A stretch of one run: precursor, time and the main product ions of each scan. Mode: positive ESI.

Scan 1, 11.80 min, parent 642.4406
strong (>30%): 642.4405
medium (5-30%): 623.0972 640.9384
weak (<5%): 283.2597 622.7596 623.4293 623.7589 628.4213 639.4144 640.4310

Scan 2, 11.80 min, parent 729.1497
strong (>30%): 706.1525 706.4868 706.8215 707.1552
medium (5-30%): 686.8055 687.1412 705.4816 705.8148 707.4897 725.4912

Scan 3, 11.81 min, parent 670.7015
strong (>30%): 670.7021
medium (5-30%): 158.9635 226.9509 265.9622 667.1217 667.2031 667.4548 667.7953 668.1246 668.4545

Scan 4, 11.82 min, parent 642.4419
strong (>30%): 642.4421
weak (<5%): 226.9535 265.9612 622.7624 623.0929 623.4275 623.7637 628.4324 640.4285 640.9296

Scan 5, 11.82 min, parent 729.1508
strong (>30%): 706.1534 706.4868 706.8220
medium (5-30%): 705.4817 705.8161 707.1569 707.4901 707.8256
weak (<5%): 687.1443 725.4902

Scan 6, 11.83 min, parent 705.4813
strong (>30%): 705.4810
medium (5-30%): 226.9516 685.7013 686.8043 687.1398 687.4731 703.4669
weak (<5%): 158.9637 702.6381 703.2435

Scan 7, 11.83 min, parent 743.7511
strong (>30%): 743.7513
medium (5-30%): 265.9627 707.2278 707.4769 707.7291 719.8325 720.8279 721.1631 721.4968 740.5078

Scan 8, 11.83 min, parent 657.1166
strong (>30%): 657.1173
medium (5-30%): 653.4499 653.7842 654.1237 655.4451
weak (<5%): 641.6810 653.1150 654.4507 654.9373 655.1961

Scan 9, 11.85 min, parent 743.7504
strong (>30%): 743.7526
medium (5-30%): 265.9623 706.9774 707.2269 707.4778 720.8306 721.1628 721.4966 740.1740 740.5081

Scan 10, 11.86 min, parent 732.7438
strong (>30%): 706.4883 706.8230 707.1556 732.7437
medium (5-30%): 706.1521 707.4899 707.8260 730.4940
weak (<5%): 718.2326 730.1620

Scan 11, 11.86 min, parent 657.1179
strong (>30%): 657.1178
medium (5-30%): 653.4485 653.7832 654.1145 655.4464
weak (<5%): 641.6805 653.1120 654.4532 654.9525 655.1947

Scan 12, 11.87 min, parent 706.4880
strong (>30%): 706.4883
weak (<5%): 226.9514 686.8055 687.1398 687.4756

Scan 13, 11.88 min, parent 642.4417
strong (>30%): 642.4415
weak (<5%): 283.2630 640.9338

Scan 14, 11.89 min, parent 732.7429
strong (>30%): 706.4879 706.8230 707.1574 732.7448
medium (5-30%): 706.1540 707.4910 707.8229
weak (<5%): 718.2299 718.4832 730.4965

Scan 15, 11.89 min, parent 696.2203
strong (>30%): 696.2201
medium (5-30%): 438.2869 467.3097 677.7122 677.9607 681.9582
weak (<5%): 380.2469 496.3273 678.2072 692.7187

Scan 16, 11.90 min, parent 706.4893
strong (>30%): 706.4895
weak (<5%): 226.9508

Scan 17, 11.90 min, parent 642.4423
strong (>30%): 642.4436
weak (<5%): 640.9373

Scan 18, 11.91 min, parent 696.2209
strong (>30%): 696.2205
medium (5-30%): 409.2703 438.2889 467.3139 677.4603
weak (<5%): 447.2934 496.3330 525.3505 677.7089 681.7061

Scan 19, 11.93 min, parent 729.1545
strong (>30%): 706.1569 706.4913 706.8266 707.1600
medium (5-30%): 707.4937 725.5002 725.8364
weak (<5%): 696.2209 707.8286 726.1699

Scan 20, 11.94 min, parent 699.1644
strong (>30%): 695.9729 696.2239 696.4731 696.7253
medium (5-30%): 226.9526 438.2935 467.3124 696.9753 697.2222 697.4739

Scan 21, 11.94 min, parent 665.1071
strong (>30%): 642.1111 642.4451 642.7792
medium (5-30%): 226.9533 643.1147 643.4464 663.4500
weak (<5%): 158.9652 652.4382 662.4628

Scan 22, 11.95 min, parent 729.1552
strong (>30%): 706.1581 706.4927 706.8276 707.1618
medium (5-30%): 707.4957 725.5029 725.8372 726.1726
weak (<5%): 705.8228 707.8316

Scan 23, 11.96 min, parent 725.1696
strong (>30%): 706.1576 706.4933 706.8276 725.1689
medium (5-30%): 707.1620 707.4915 721.4980 721.7433 721.9916 722.2427

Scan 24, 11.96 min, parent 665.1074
strong (>30%): 642.1112 642.4456 642.7801
medium (5-30%): 226.9547 643.1166 643.4512 663.4466
weak (<5%): 158.9658 643.7856 662.4636

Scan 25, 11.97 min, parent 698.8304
strong (>30%): 695.9742 696.2252 696.4757 696.7278
medium (5-30%): 226.9531 438.2932 467.3132 696.9778 697.2256
weak (<5%): 409.2723

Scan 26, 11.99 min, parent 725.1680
strong (>30%): 706.1589 706.4931 706.8279 725.1690
medium (5-30%): 707.1608 707.4902 721.4973 721.7441 721.9937 722.2439

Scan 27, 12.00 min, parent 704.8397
strong (>30%): 226.9531 701.1505 701.4813 701.8177
medium (5-30%): 362.9287 684.9659 685.2175 685.4718 702.1518 703.2319

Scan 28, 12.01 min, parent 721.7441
strong (>30%): 721.7437
medium (5-30%): 701.1514 706.9832 707.2312 707.4833 718.2372 718.4908 719.5040 719.8378 720.1721

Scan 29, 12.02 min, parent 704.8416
strong (>30%): 226.9529 701.1487 701.4827 701.8206
medium (5-30%): 158.9647 685.2146 685.4686 685.7170 702.1511 703.2249

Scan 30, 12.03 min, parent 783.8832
strong (>30%): 769.0245 769.2751 769.5258 780.5347 783.8828
medium (5-30%): 769.7748 780.0375 780.2844 780.7803 781.0330

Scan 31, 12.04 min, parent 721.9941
strong (>30%): 721.9944
medium (5-30%): 226.9532 700.8163 706.9825 707.2324 707.4840 718.4913 719.5052 719.8367 720.1714

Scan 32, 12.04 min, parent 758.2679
strong (>30%): 754.8580 755.1928 755.5273 758.2687
medium (5-30%): 706.1614 706.4922 721.7423 743.5117 743.7594 755.8593

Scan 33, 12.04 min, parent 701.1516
strong (>30%): 226.9527 701.1508
medium (5-30%): 158.9654 389.2545 409.2709 438.2910 467.3129 496.3337 685.2195 699.4781

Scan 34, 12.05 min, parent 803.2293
strong (>30%): 803.2322
medium (5-30%): 769.0241 769.2748 769.5283 783.5496 783.8863 784.2173 784.5405
weak (<5%): 769.7755 783.7856

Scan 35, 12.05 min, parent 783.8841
strong (>30%): 769.0256 769.2743 769.5261 769.7764 780.0353 780.2836 780.5352 783.8853
medium (5-30%): 780.7859 781.0345

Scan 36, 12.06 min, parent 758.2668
strong (>30%): 754.8584 755.1931 755.5256 758.2668
medium (5-30%): 706.1587 706.4933 721.7436 721.9945 743.7564 755.8609

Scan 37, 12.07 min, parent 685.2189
strong (>30%): 685.2171
medium (5-30%): 642.1128 642.4490 666.7065 667.2069 670.4562 670.7107 681.9634 682.2109 682.4675

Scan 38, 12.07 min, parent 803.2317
strong (>30%): 803.2318
medium (5-30%): 769.0258 769.2757 769.5261 769.7737 783.5410 783.7881 783.8846 784.0441
weak (<5%): 784.5413

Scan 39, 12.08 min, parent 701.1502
strong (>30%): 226.9526 438.2916 685.2170 701.1517
medium (5-30%): 380.2495 409.2703 467.3121 467.8210 685.4698 699.4785

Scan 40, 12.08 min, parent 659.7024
strong (>30%): 659.7003
medium (5-30%): 641.4433 641.9380 642.1124 642.4409 656.2042 656.4530 656.7800 657.1257 657.4540

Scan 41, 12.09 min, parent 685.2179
strong (>30%): 685.2192
medium (5-30%): 642.1156 642.4479 666.7108 666.9589 667.2094 670.7054 670.9581 681.7141 681.9708

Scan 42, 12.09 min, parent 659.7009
strong (>30%): 659.7006
medium (5-30%): 641.6899 642.1160 642.4498 655.9572 656.2056 656.4477 657.1229 657.4462 658.0469

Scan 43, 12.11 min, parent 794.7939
strong (>30%): 758.2698 794.7917
medium (5-30%): 758.0204 758.5186 758.7677 759.0194 779.7869 780.0352 780.2833 780.5359

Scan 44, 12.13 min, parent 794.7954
strong (>30%): 794.7925
medium (5-30%): 184.0749 758.0198 758.2665 758.5212 758.7664 779.7867 780.0363 780.2886 792.5168

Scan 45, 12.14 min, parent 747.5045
strong (>30%): 725.5036 725.8402 726.1724 732.4989 732.7515 733.0027 733.2520 744.0100 744.2598 747.5122

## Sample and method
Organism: Mus musculus
Acquired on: impact
Study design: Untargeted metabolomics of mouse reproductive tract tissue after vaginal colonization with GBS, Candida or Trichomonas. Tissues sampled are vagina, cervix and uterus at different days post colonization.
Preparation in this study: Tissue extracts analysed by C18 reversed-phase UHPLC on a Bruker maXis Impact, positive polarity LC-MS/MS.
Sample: treatment: Candida colonization; method: C18 RP-UHPLC positive maXis Impact; material: vagina
